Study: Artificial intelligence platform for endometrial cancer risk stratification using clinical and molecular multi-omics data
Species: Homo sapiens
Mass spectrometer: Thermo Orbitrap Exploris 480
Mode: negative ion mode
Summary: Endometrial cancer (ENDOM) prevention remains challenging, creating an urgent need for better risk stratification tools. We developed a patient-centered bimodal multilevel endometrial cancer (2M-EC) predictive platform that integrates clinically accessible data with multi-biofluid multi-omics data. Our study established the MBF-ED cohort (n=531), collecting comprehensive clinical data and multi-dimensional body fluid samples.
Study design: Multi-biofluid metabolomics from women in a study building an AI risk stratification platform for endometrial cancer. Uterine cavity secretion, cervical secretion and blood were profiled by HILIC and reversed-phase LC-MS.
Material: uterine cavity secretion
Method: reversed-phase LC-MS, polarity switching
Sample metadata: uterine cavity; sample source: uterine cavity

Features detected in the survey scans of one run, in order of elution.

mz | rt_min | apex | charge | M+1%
383.192 | 3.89 | 6.3e5 | - | -
204.028 | 3.90 | 2.7e6 | 1 | 7
286.031 | 3.90 | 1.5e6 | 1 | 11
123.033 | 3.90 | 1.2e6 | - | -
264.049 | 3.90 | 1.0e6 | - | -
280.014 | 3.90 | 7.4e5 | - | -
220.059 | 3.90 | 6.2e5 | - | -
182.046 | 3.90 | 5.1e5 | - | -
216.051 | 3.90 | 4.7e5 | - | -
362.017 | 3.90 | 3.8e5 | - | -
356.073 | 3.90 | 3.8e5 | - | -
368.034 | 3.90 | 3.7e5 | - | -
96.970 | 3.92 | 2.2e6 | - | -
954.521 | 3.92 | 6.1e5 | 2 | 128
188.986 | 3.93 | 1.1e6 | - | -
607.261 | 3.93 | 5.5e5 | 2 | 86
87.045 | 3.96 | 6.5e5 | - | -
178.051 | 3.97 | 1.8e6 | - | -
78.959 | 3.97 | 1.5e6 | - | -
166.051 | 3.97 | 6.4e5 | - | -
469.205 | 3.97 | 4.7e5 | 2 | 44
758.388 | 3.97 | 4.1e5 | 3 | 108
1138.086 | 3.97 | 4.1e5 | 2 | 119
907.454 | 3.97 | 3.7e5 | 2 | 88
571.742 | 3.98 | 8.9e5 | 2 | 66
427.218 | 3.98 | 6.6e5 | 1 | 19
748.400 | 3.98 | 4.8e5 | 2 | 93
100.934 | 3.99 | 1.3e6 | - | -
489.737 | 3.99 | 4.5e5 | 2 | 50
243.044 | 4.00 | 2.4e6 | 1 | 9
274.039 | 4.00 | 4.5e5 | - | -
123.045 | 4.00 | 4.4e5 | - | -
96.960 | 4.01 | 3.9e6 | - | -
343.995 | 4.02 | 3.0e6 | - | -
370.162 | 4.02 | 1.2e6 | 1 | 16
991.490 | 4.02 | 6.2e5 | - | -
991.690 | 4.02 | 6.0e5 | - | -
732.334 | 4.02 | 5.7e5 | 2 | 81
992.092 | 4.02 | 4.9e5 | - | -
194.906 | 4.02 | 4.9e5 | - | -
